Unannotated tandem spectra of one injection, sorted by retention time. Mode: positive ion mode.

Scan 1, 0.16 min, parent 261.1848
261.1850 Th, 100
149.0255 Th, 27
205.1250 Th, 7
149.9618 Th, 5
234.1866 Th, 4

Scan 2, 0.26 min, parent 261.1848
261.1844 Th, 100
149.0233 Th, 31
205.1241 Th, 9
116.0540 Th, 6
81.8880 Th, 4

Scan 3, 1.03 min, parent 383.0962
383.0945 Th, 100
185.0422 Th, 21
221.0429 Th, 17
136.0775 Th, 12
120.0824 Th, 12
86.0978 Th, 10
110.0727 Th, 8
252.0753 Th, 8
129.1036 Th, 4
84.0821 Th, 3
213.1264 Th, 2
181.0736 Th, 2
121.0851 Th, 2
125.0976 Th, 2
173.1294 Th, 2
158.9745 Th, 2
181.0523 Th, 2
156.0788 Th, 2
339.1718 Th, 2
119.8422 Th, 2
93.9481 Th, 2
215.8410 Th, 2
193.0235 Th, 2

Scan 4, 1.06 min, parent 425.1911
188.0705 Th, 100
205.0970 Th, 32
146.0600 Th, 20
189.0740 Th, 14
409.1647 Th, 5
206.1007 Th, 5

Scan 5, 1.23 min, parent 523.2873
226.1549 Th, 100
129.1024 Th, 77
523.2870 Th, 57
227.1620 Th, 17
110.0724 Th, 5
197.0941 Th, 5

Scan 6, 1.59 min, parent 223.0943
223.0941 Th, 100
123.0806 Th, 3
149.0961 Th, 3
99.0445 Th, 2
177.0909 Th, 2
207.1001 Th, 2
95.0496 Th, 2
165.0912 Th, 2
107.0870 Th, 2
205.0844 Th, 2
121.1028 Th, 2
84.0815 Th, 2
149.0234 Th, 2
111.0808 Th, 2
207.1381 Th, 2
155.9747 Th, 2
86.0971 Th, 2
119.0872 Th, 1
121.0666 Th, 1
93.0705 Th, 1
115.0393 Th, 1
109.0653 Th, 1
135.0823 Th, 1
147.1169 Th, 1
129.1022 Th, 1
81.0713 Th, 1
105.0714 Th, 1
97.0663 Th, 1

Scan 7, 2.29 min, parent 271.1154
271.1164 Th, 100
99.0445 Th, 11
195.1045 Th, 10
235.1327 Th, 10
193.1224 Th, 9
135.0804 Th, 9
127.0755 Th, 9
211.0758 Th, 9
183.0831 Th, 7
165.0700 Th, 7
86.0970 Th, 7
219.1013 Th, 7
99.0808 Th, 6
153.0910 Th, 6
159.0803 Th, 6
109.0651 Th, 6
125.0599 Th, 6
237.1162 Th, 6
95.0496 Th, 5
111.0820 Th, 5
253.1429 Th, 5
133.1013 Th, 5
217.1223 Th, 5
101.0613 Th, 5
125.0978 Th, 5
175.1142 Th, 5
213.1154 Th, 5
107.0860 Th, 5

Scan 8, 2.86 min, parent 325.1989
325.1981 Th, 100
99.0445 Th, 10
125.0962 Th, 7
109.0651 Th, 7
123.0806 Th, 6
107.0871 Th, 6
85.0653 Th, 5
149.0961 Th, 5
291.2004 Th, 5
95.0496 Th, 4
95.0860 Th, 4
261.0419 Th, 4
181.0495 Th, 4
97.0653 Th, 4
163.1116 Th, 4
121.1013 Th, 4
137.0598 Th, 4
167.1065 Th, 4
111.0807 Th, 4
93.0704 Th, 4
119.0859 Th, 4
81.0705 Th, 3
135.0806 Th, 3
133.1013 Th, 3
107.0495 Th, 3
153.0930 Th, 3
145.1010 Th, 3
137.0962 Th, 3

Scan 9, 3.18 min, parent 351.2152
99.0444 Th, 100
109.0650 Th, 89
125.0962 Th, 88
333.2108 Th, 83
293.1772 Th, 73
149.0981 Th, 68
123.0807 Th, 68
111.0807 Th, 67
93.0704 Th, 63
135.0805 Th, 59
153.0910 Th, 56
165.0909 Th, 56
107.0860 Th, 56
167.1091 Th, 56
95.0860 Th, 55
183.1017 Th, 55
81.0705 Th, 54
195.1045 Th, 52
95.0496 Th, 50
133.1012 Th, 48
119.0871 Th, 47
101.0601 Th, 47
121.1013 Th, 45
121.0650 Th, 44
145.1011 Th, 44
147.1171 Th, 44
315.2007 Th, 44
99.0810 Th, 42

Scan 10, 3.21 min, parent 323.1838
323.1823 Th, 100
99.0445 Th, 11
181.0494 Th, 10
123.0806 Th, 9
109.0651 Th, 8
135.0806 Th, 8
93.0704 Th, 7
107.0859 Th, 7
305.1794 Th, 7
125.0962 Th, 7
95.0860 Th, 6
119.0858 Th, 6
153.0912 Th, 6
95.0506 Th, 6
149.0981 Th, 6
111.0808 Th, 5
85.0653 Th, 5
97.0652 Th, 5
121.1015 Th, 5
81.0704 Th, 5
151.1116 Th, 5
137.0980 Th, 5
161.0964 Th, 5
163.1117 Th, 5
133.1012 Th, 4
83.0497 Th, 4
101.0601 Th, 4
251.1624 Th, 4

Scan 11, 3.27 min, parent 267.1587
267.1569 Th, 100
99.0444 Th, 62
249.1482 Th, 55
109.0650 Th, 46
123.0805 Th, 44
107.0859 Th, 43
81.0712 Th, 42
95.0860 Th, 42
93.0704 Th, 41
209.1172 Th, 40
170.0597 Th, 39
133.1012 Th, 32
121.1014 Th, 30
95.0495 Th, 30
191.1095 Th, 30
169.0495 Th, 29
85.0653 Th, 29
97.0653 Th, 28
231.1376 Th, 28
123.1184 Th, 27
149.0963 Th, 26
137.0962 Th, 25
105.0702 Th, 25
119.0858 Th, 25
125.0963 Th, 25
135.0821 Th, 25
145.1032 Th, 25
167.1068 Th, 24

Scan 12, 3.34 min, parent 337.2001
337.1982 Th, 100
95.0860 Th, 7
99.0456 Th, 7
109.0651 Th, 7
123.0806 Th, 7
107.0496 Th, 6
107.0858 Th, 6
153.0932 Th, 6
125.0979 Th, 6
95.0497 Th, 5
135.0822 Th, 5
149.0983 Th, 5
109.1026 Th, 5
133.1013 Th, 5
119.0858 Th, 5
81.0705 Th, 5
279.1574 Th, 5
111.0810 Th, 4
165.0914 Th, 4
93.0714 Th, 4
85.0654 Th, 4
151.0754 Th, 4
137.0979 Th, 4
137.0597 Th, 4
121.1015 Th, 4
127.1135 Th, 4
155.1067 Th, 4
97.0652 Th, 4

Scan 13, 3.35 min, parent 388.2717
125.0962 Th, 100
181.0494 Th, 91
99.0445 Th, 89
137.0597 Th, 85
107.0859 Th, 80
143.1067 Th, 77
291.1954 Th, 73
123.0807 Th, 72
129.1024 Th, 65
81.0705 Th, 65
167.0702 Th, 64
209.0840 Th, 55
177.0547 Th, 54
109.0651 Th, 54
95.0860 Th, 51
84.0822 Th, 51
95.0497 Th, 50
93.0703 Th, 50
86.0971 Th, 47
217.1467 Th, 47
273.1847 Th, 46
163.1118 Th, 44
101.0601 Th, 44
209.1566 Th, 43
121.1014 Th, 40
109.1016 Th, 40
147.1169 Th, 38
327.1226 Th, 38

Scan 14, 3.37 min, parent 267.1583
267.1622 Th, 100
99.0445 Th, 87
249.1480 Th, 72
123.0806 Th, 62
107.0859 Th, 56
81.0705 Th, 54
135.0805 Th, 52
95.0861 Th, 51
93.0704 Th, 47
209.1175 Th, 44
109.0653 Th, 43
191.1095 Th, 40
231.1380 Th, 40
121.1013 Th, 40
111.0820 Th, 39
163.1119 Th, 38
85.0662 Th, 37
205.1222 Th, 37
145.1011 Th, 35
167.1068 Th, 34
105.0703 Th, 34
133.1030 Th, 33
125.0978 Th, 31
125.0601 Th, 31
97.0653 Th, 30
149.0981 Th, 29
95.0496 Th, 29
119.0857 Th, 29

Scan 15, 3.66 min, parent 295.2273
158.9762 Th, 100
277.2205 Th, 71
95.0860 Th, 65
93.0704 Th, 64
200.9868 Th, 64
109.0650 Th, 57
255.0083 Th, 56
81.0705 Th, 53
107.0859 Th, 52
99.0820 Th, 50
151.1117 Th, 49
125.0964 Th, 48
133.1013 Th, 46
109.1016 Th, 45
121.1013 Th, 44
209.1204 Th, 44
123.0806 Th, 44
153.0910 Th, 43
99.0445 Th, 43
119.0857 Th, 41
133.0648 Th, 40
137.0598 Th, 39
176.0387 Th, 39
111.0808 Th, 39
127.0771 Th, 37
95.0497 Th, 35
97.0652 Th, 34
135.0822 Th, 34

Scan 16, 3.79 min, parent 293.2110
277.2207 Th, 100
95.0860 Th, 93
151.1117 Th, 93
107.0858 Th, 84
99.0809 Th, 80
93.0703 Th, 78
99.0444 Th, 75
81.0704 Th, 69
125.0962 Th, 65
147.1169 Th, 62
133.1012 Th, 62
109.0651 Th, 55
119.0871 Th, 54
123.0806 Th, 54
121.1014 Th, 53
209.1171 Th, 53
127.1118 Th, 53
95.0495 Th, 52
275.2049 Th, 50
109.1015 Th, 49
79.0549 Th, 47
105.0702 Th, 46
163.1138 Th, 45
135.1186 Th, 45
149.0961 Th, 44
251.1061 Th, 42
111.0807 Th, 41
97.1026 Th, 41

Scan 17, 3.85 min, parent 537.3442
537.3422 Th, 100
125.0965 Th, 6
137.0596 Th, 6
107.0859 Th, 5
109.1013 Th, 5
89.0603 Th, 5
519.3353 Th, 4
81.0702 Th, 4
109.0649 Th, 4
95.0860 Th, 4
99.0446 Th, 4
95.0496 Th, 4
177.0546 Th, 4
163.0752 Th, 3
123.0808 Th, 3
135.0805 Th, 3
149.0963 Th, 3
143.1066 Th, 3
151.0759 Th, 3
93.0702 Th, 3
133.0866 Th, 3
227.1296 Th, 3
127.0762 Th, 3
189.1133 Th, 3
111.0812 Th, 3
119.0865 Th, 3
137.0972 Th, 3
147.1180 Th, 3

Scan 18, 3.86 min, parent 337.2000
337.1980 Th, 100
95.0859 Th, 11
107.0859 Th, 10
81.0705 Th, 8
123.0807 Th, 8
93.0703 Th, 8
125.0962 Th, 8
307.0958 Th, 8
99.0456 Th, 7
133.1030 Th, 7
109.0663 Th, 7
95.0498 Th, 6
125.0616 Th, 6
119.0857 Th, 6
183.1039 Th, 6
153.0930 Th, 6
109.1014 Th, 6
151.1136 Th, 5
105.0714 Th, 5
149.0961 Th, 5
97.0652 Th, 5
145.1011 Th, 5
111.0808 Th, 5
127.1133 Th, 5
121.1028 Th, 5
135.0807 Th, 5
121.0651 Th, 4
163.1117 Th, 4

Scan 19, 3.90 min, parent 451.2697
451.2678 Th, 100
125.0962 Th, 10
419.2408 Th, 10
99.0445 Th, 7
137.0602 Th, 7
433.2576 Th, 7
309.1668 Th, 7
249.1458 Th, 7
107.0859 Th, 6
109.0651 Th, 5
165.0929 Th, 5
123.0805 Th, 5
93.0703 Th, 5
95.0860 Th, 5
109.1014 Th, 5
95.0495 Th, 5
81.0705 Th, 4
215.0467 Th, 4
335.1831 Th, 4
193.1206 Th, 4
393.2234 Th, 4
265.1472 Th, 4
149.0961 Th, 4
163.1118 Th, 4
209.1198 Th, 4
97.0653 Th, 4
86.0978 Th, 4
227.1306 Th, 3

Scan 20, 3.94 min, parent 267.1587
267.1618 Th, 100
135.1168 Th, 82
107.0871 Th, 67
93.0704 Th, 66
249.1483 Th, 60
121.1013 Th, 59
99.0445 Th, 58
209.1176 Th, 57
95.0861 Th, 55
81.0705 Th, 49
85.0662 Th, 46
231.1377 Th, 46
125.0978 Th, 42
119.0859 Th, 42
109.1015 Th, 41
123.0807 Th, 41
149.0980 Th, 39
97.0652 Th, 37
95.0496 Th, 37
191.1069 Th, 36
99.0809 Th, 36
135.0806 Th, 35
133.1013 Th, 34
109.0652 Th, 34
105.0703 Th, 34
111.0821 Th, 34
167.1090 Th, 30
163.1139 Th, 29

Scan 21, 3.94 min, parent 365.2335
365.2364 Th, 100
99.0456 Th, 29
107.0858 Th, 27
109.0652 Th, 24
123.0808 Th, 23
95.0860 Th, 20
81.0706 Th, 20
125.0964 Th, 19
335.0903 Th, 19
119.0860 Th, 19
93.0713 Th, 18
149.0963 Th, 18
95.0497 Th, 17
275.2002 Th, 17
133.1029 Th, 16
135.0805 Th, 15
121.1015 Th, 15
105.0715 Th, 15
151.1119 Th, 14
109.1018 Th, 14
165.0932 Th, 13
167.0727 Th, 13
111.0807 Th, 13
145.1031 Th, 13
307.1886 Th, 13
99.0810 Th, 12
205.1257 Th, 12
349.2058 Th, 12

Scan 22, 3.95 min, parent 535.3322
535.3289 Th, 100
125.0963 Th, 7
137.0597 Th, 7
309.1669 Th, 7
107.0859 Th, 6
419.2423 Th, 6
335.1826 Th, 6
133.1012 Th, 5
99.0447 Th, 5
251.1260 Th, 4
167.0699 Th, 4
477.2849 Th, 4
517.3209 Th, 4
109.0650 Th, 4
95.0859 Th, 4
93.0704 Th, 4
379.2101 Th, 4
123.0807 Th, 4
227.1270 Th, 4
119.0856 Th, 3
193.1216 Th, 3
81.0703 Th, 3
149.0960 Th, 3
121.1014 Th, 3
135.0806 Th, 3
83.0867 Th, 3
83.0502 Th, 3
161.0975 Th, 3

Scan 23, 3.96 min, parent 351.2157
351.2142 Th, 100
99.0445 Th, 18
95.0861 Th, 17
107.0859 Th, 16
81.0705 Th, 15
123.0807 Th, 15
125.0964 Th, 14
109.0651 Th, 13
209.1172 Th, 13
93.0704 Th, 13
85.0654 Th, 12
149.0960 Th, 12
121.1013 Th, 11
119.0857 Th, 11
163.1138 Th, 11
133.1013 Th, 10
109.1015 Th, 10
167.1090 Th, 9
333.2099 Th, 9
111.0807 Th, 9
153.0913 Th, 9
183.1017 Th, 8
135.0806 Th, 8
151.1120 Th, 8
95.0496 Th, 8
165.0912 Th, 8
145.1013 Th, 8
99.0812 Th, 8

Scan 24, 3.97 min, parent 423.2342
423.2340 Th, 100
95.0860 Th, 25
99.0456 Th, 21
125.0962 Th, 21
107.0859 Th, 20
109.1028 Th, 19
95.0506 Th, 18
81.0705 Th, 17
93.0704 Th, 16
211.0943 Th, 16
111.0807 Th, 14
123.0806 Th, 14
109.0652 Th, 14
119.0872 Th, 14
121.1013 Th, 14
97.0654 Th, 14
149.0982 Th, 13
137.0962 Th, 13
153.0929 Th, 13
135.0823 Th, 12
133.1014 Th, 12
79.0556 Th, 10
181.0869 Th, 10
141.0916 Th, 10
163.1117 Th, 10
227.1315 Th, 10
127.0769 Th, 9
97.1027 Th, 9

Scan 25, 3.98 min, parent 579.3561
579.3516 Th, 100
125.0963 Th, 10
463.2690 Th, 10
167.0724 Th, 7
95.0860 Th, 6
107.0859 Th, 6
437.2523 Th, 6
81.0704 Th, 6
379.2171 Th, 6
109.0650 Th, 6
521.3105 Th, 6
95.0497 Th, 5
123.0810 Th, 5
151.0771 Th, 5
561.3514 Th, 5
137.0613 Th, 5
227.1311 Th, 4
149.0979 Th, 4
93.0713 Th, 4
121.1026 Th, 4
111.0818 Th, 4
363.2205 Th, 4
135.0820 Th, 4
143.1084 Th, 4
141.0925 Th, 4
421.2631 Th, 4
99.0455 Th, 4
191.0727 Th, 3

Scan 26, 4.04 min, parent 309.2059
291.2003 Th, 100
125.0962 Th, 86
99.0445 Th, 82
107.0859 Th, 80
123.0805 Th, 77
95.0860 Th, 73
81.0705 Th, 67
109.0651 Th, 65
93.0703 Th, 63
309.2096 Th, 62
293.2158 Th, 59
109.1015 Th, 56
245.0694 Th, 55
133.1012 Th, 55
99.0809 Th, 54
125.0598 Th, 51
151.1117 Th, 50
95.0506 Th, 50
121.1013 Th, 49
149.0980 Th, 48
127.1134 Th, 44
111.0808 Th, 43
135.0804 Th, 42
145.1011 Th, 41
147.1168 Th, 41
97.0652 Th, 40
273.1892 Th, 39
119.0857 Th, 39

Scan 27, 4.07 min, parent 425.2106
95.0869 Th, 100
385.1663 Th, 94
211.0940 Th, 93
125.0963 Th, 88
107.0871 Th, 81
109.1015 Th, 80
99.0456 Th, 74
129.1040 Th, 73
81.0704 Th, 72
101.0613 Th, 72
84.0822 Th, 65
95.0506 Th, 65
93.0714 Th, 64
86.0969 Th, 63
119.0872 Th, 61
123.0806 Th, 61
267.1248 Th, 61
109.0651 Th, 55
121.1014 Th, 54
237.1138 Th, 53
83.0506 Th, 53
181.0839 Th, 52
133.1030 Th, 46
137.0979 Th, 45
275.0570 Th, 45
135.0806 Th, 43
197.0786 Th, 42
111.0806 Th, 41

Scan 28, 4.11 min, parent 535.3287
535.3286 Th, 100
125.0962 Th, 12
335.1817 Th, 9
227.1271 Th, 8
137.0601 Th, 8
107.0858 Th, 7
477.2827 Th, 7
419.2433 Th, 7
393.2258 Th, 6
517.3216 Th, 6
93.0704 Th, 6
149.0961 Th, 5
109.0651 Th, 5
379.2094 Th, 5
99.0445 Th, 5
95.0498 Th, 5
83.0497 Th, 5
95.0861 Th, 5
251.1248 Th, 4
309.1685 Th, 4
121.1014 Th, 4
109.1020 Th, 4
123.0807 Th, 4
97.1023 Th, 4
81.0710 Th, 4
191.1070 Th, 4
177.0563 Th, 4
165.0919 Th, 4

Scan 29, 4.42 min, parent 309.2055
291.1953 Th, 100
99.0445 Th, 99
107.0859 Th, 95
95.0860 Th, 85
109.0651 Th, 76
123.0805 Th, 75
309.2096 Th, 74
81.0705 Th, 70
125.0977 Th, 68
93.0703 Th, 66
109.1015 Th, 66
99.0809 Th, 64
293.2156 Th, 64
133.1012 Th, 58
163.1113 Th, 57
127.1119 Th, 53
151.1119 Th, 51
205.1222 Th, 51
137.0979 Th, 49
121.1015 Th, 49
193.1223 Th, 48
105.0702 Th, 47
95.0496 Th, 46
202.1071 Th, 45
155.1067 Th, 45
119.0858 Th, 44
111.0820 Th, 43
149.0981 Th, 43

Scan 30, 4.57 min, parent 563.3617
563.3577 Th, 100
125.0963 Th, 13
383.2939 Th, 13
95.0860 Th, 12
107.0859 Th, 10
81.0705 Th, 9
227.1277 Th, 8
97.1017 Th, 7
123.0807 Th, 7
109.1015 Th, 7
447.2798 Th, 6
93.0715 Th, 6
189.1147 Th, 6
83.0862 Th, 6
121.1029 Th, 6
99.0456 Th, 6
133.1030 Th, 5
97.0653 Th, 5
123.0421 Th, 5
163.1117 Th, 5
83.0506 Th, 5
109.0663 Th, 5
95.0507 Th, 5
249.1136 Th, 5
127.0770 Th, 5
135.0823 Th, 5
165.0932 Th, 5
85.0662 Th, 5

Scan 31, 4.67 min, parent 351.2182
93.0703 Th, 100
81.0705 Th, 96
107.0859 Th, 88
95.0860 Th, 84
109.1014 Th, 72
121.1013 Th, 57
119.0870 Th, 55
105.0702 Th, 54
99.0819 Th, 54
109.0663 Th, 54
125.0977 Th, 51
133.1013 Th, 51
159.1170 Th, 47
131.0858 Th, 45
147.1167 Th, 45
99.0455 Th, 44
145.1011 Th, 42
123.0806 Th, 42
85.0654 Th, 41
135.0821 Th, 41
95.0496 Th, 39
135.1167 Th, 39
169.0586 Th, 39
79.0547 Th, 39
163.1123 Th, 37
151.1136 Th, 36
167.1068 Th, 36
83.0869 Th, 35

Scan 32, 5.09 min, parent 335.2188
335.2189 Th, 100
335.1806 Th, 5

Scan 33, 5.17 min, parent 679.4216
679.4210 Th, 100
95.0860 Th, 30
89.0602 Th, 30
107.0859 Th, 29
109.1015 Th, 25
81.0705 Th, 21
125.0963 Th, 19
121.1013 Th, 18
291.0775 Th, 18
184.0759 Th, 17
119.0871 Th, 17
133.0860 Th, 17
149.0981 Th, 17
133.1029 Th, 16
93.0703 Th, 16
147.1170 Th, 14
97.1016 Th, 14
135.1167 Th, 13
227.1306 Th, 13
145.1013 Th, 12
123.0807 Th, 12
167.1066 Th, 12
123.0208 Th, 12
189.1145 Th, 12
109.0654 Th, 12
181.0620 Th, 12
105.0704 Th, 12
151.1119 Th, 12

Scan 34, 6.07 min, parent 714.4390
589.4283 Th, 100
590.4316 Th, 40
633.4542 Th, 17
634.4578 Th, 15
591.4344 Th, 5

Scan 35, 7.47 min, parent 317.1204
317.1203 Th, 100
80.9484 Th, 22
82.9463 Th, 11
90.9780 Th, 8
150.0649 Th, 3
149.0604 Th, 2
98.0726 Th, 2
112.0881 Th, 2
79.8784 Th, 2

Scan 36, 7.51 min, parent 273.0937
273.0941 Th, 100
150.1046 Th, 9
233.0788 Th, 7
165.0106 Th, 7
112.0883 Th, 6
110.0725 Th, 5
174.0106 Th, 5
232.0724 Th, 3
151.0993 Th, 3
136.0880 Th, 3
201.1657 Th, 3
137.0832 Th, 3
109.0776 Th, 3
109.1023 Th, 3
122.0725 Th, 3
189.1154 Th, 3
124.0880 Th, 3
190.1100 Th, 3
176.0088 Th, 3
178.1108 Th, 2
146.9987 Th, 2
150.0936 Th, 2
111.0927 Th, 2
177.1141 Th, 2
230.1421 Th, 2
111.0815 Th, 2
138.1038 Th, 2
148.0884 Th, 2

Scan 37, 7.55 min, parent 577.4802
577.4788 Th, 100
164.9228 Th, 10
327.2293 Th, 3
90.9780 Th, 3
313.2777 Th, 3
373.2358 Th, 2
462.2298 Th, 1
329.2949 Th, 1
542.9066 Th, 1
90.1188 Th, 1

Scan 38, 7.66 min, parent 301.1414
240.2320 Th, 100
301.1457 Th, 63
241.2390 Th, 19
177.1153 Th, 7
110.0726 Th, 5
136.0876 Th, 4
134.0734 Th, 4

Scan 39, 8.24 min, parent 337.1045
315.8913 Th, 100
296.1537 Th, 26
163.8170 Th, 19

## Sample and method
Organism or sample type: Homo sapiens
Mass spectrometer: Q Exactive
Preparation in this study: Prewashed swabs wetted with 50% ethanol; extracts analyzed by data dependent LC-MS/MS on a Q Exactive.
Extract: 50% ethanol swab
Material: skin and surface swab
Study: Wide MS Course Group 1 Person 1.1 through 1.4
